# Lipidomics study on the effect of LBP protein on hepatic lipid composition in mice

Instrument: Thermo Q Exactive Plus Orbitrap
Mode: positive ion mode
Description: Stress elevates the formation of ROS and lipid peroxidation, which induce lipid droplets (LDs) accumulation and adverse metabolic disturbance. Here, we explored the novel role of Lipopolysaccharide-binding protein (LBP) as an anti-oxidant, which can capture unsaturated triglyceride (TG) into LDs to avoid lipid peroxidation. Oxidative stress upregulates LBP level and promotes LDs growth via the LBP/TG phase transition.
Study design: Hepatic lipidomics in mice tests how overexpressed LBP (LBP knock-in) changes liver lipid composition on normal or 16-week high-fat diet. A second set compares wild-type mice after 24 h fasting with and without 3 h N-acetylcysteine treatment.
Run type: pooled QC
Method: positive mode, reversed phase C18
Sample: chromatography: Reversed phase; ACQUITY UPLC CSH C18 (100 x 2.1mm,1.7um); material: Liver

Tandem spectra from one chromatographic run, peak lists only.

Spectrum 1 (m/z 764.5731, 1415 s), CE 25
92.888 3.7
102.128 100.0
109.101 4.6
301.210 6.1
301.240 5.5
422.507 4.3
467.369 6.5
491.370 15.2
575.503 8.8
623.503 21.7

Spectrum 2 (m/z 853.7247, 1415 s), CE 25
144.889 3.5
184.075 4.0
232.131 3.6
301.230 10.5
341.703 4.2
551.500 4.3
575.502 8.7
580.534 6.7
597.484 11.8
853.724 100.0

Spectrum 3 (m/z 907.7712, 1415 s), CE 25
80.992 4.1
215.913 4.3
230.763 5.4
299.058 4.7
606.552 5.5
625.515 8.2
651.445 4.2
907.769 100.0

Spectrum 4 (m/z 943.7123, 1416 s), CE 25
88.113 35.5
89.108 24.9
227.242 24.8
227.265 43.7
301.234 32.0
324.297 21.2
566.065 24.9
668.684 24.5
943.710 100.0

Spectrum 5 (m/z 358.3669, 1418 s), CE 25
151.136 2.2
184.960 2.2
203.844 2.4
301.204 3.8
301.240 5.1
340.354 2.1
358.367 100.0

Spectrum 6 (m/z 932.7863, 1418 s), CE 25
99.003 33.8
102.127 67.7
110.060 36.4
172.858 37.8
301.215 100.0
759.828 36.9
854.771 42.6

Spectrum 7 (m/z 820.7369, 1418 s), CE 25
92.013 20.2
110.932 19.7
184.073 70.1
301.230 23.0
521.451 32.8
523.469 52.3
547.472 100.0
549.480 36.8
575.499 80.8
577.509 24.7

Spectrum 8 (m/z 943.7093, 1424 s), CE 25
78.939 25.3
168.055 26.4
228.808 39.9
301.240 23.7
388.700 23.2
464.162 26.6
543.861 27.9
590.760 23.0
624.388 21.1
943.707 100.0

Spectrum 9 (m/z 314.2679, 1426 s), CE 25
95.086 31.2
279.231 100.0
297.242 44.8

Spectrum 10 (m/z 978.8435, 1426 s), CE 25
85.816 38.0
93.405 34.3
139.237 31.6
199.404 34.7
226.959 100.0
248.329 40.0
301.213 56.3
301.248 38.5

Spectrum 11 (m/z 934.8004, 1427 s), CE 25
102.128 100.0
184.018 68.1
186.940 65.3
504.518 85.1
551.065 92.1

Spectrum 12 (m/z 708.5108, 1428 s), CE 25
96.029 7.7
105.040 8.3
197.035 7.9
439.199 11.3
495.265 80.7
505.349 8.1
551.328 100.0
575.505 13.5
607.391 86.3
663.453 70.2

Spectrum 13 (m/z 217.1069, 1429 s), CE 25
89.060 3.6
101.059 4.2
111.036 3.7
111.044 26.5
129.054 12.4
133.101 3.8
155.070 53.6
173.080 62.3
199.096 7.2
217.105 100.0

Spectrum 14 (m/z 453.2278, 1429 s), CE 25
102.128 100.0
123.150 6.9
159.814 7.9
178.966 7.5
247.124 7.8
435.333 12.5

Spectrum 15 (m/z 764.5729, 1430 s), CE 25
87.898 3.7
102.128 100.0
465.354 4.4
467.370 7.2
491.375 10.0
575.504 6.2
623.502 23.2
706.573 4.1
708.843 4.3
736.273 4.0

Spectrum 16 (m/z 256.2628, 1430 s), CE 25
110.926 3.1
224.032 2.2
232.928 8.4
250.939 8.2
256.263 100.0

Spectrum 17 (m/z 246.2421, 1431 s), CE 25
134.847 2.8
246.242 100.0

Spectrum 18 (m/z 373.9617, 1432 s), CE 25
144.899 19.7
228.812 24.4
276.872 24.0
308.899 100.0
316.138 13.7
331.912 21.5

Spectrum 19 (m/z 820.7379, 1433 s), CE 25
110.930 17.7
184.073 45.0
301.235 22.0
521.457 24.2
522.451 19.0
523.469 73.2
547.471 100.0
549.480 33.8
575.498 65.1

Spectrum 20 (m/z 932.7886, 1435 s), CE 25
84.106 33.0
93.866 34.1
102.128 75.4
197.216 33.3
275.195 37.1
290.992 36.3
293.211 51.7
301.238 100.0
413.291 35.8
600.498 33.4

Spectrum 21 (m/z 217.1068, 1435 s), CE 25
80.948 4.6
83.050 6.0
89.060 6.0
101.060 5.6
111.044 28.0
129.054 9.2
155.070 52.9
173.081 65.4
199.096 7.6
217.105 100.0

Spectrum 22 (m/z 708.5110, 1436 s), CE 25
83.011 6.3
381.091 6.9
398.856 7.2
473.385 8.0
495.264 68.3
551.327 90.4
607.389 100.0
663.454 72.9

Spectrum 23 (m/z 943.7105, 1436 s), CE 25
81.095 33.6
89.108 29.8
103.141 30.4
144.901 35.1
152.015 29.3
301.227 90.7
518.719 32.9
532.031 32.5
943.710 100.0

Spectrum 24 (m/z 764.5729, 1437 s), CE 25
102.128 100.0
229.846 3.9
326.667 3.6
353.207 3.4
408.255 3.3
427.718 3.3
467.372 5.3
491.371 6.8
575.500 6.5
623.508 18.1

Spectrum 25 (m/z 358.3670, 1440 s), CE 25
78.572 1.8
126.226 2.3
153.439 1.7
196.576 2.0
217.509 1.8
228.487 3.0
301.229 2.6
358.367 100.0
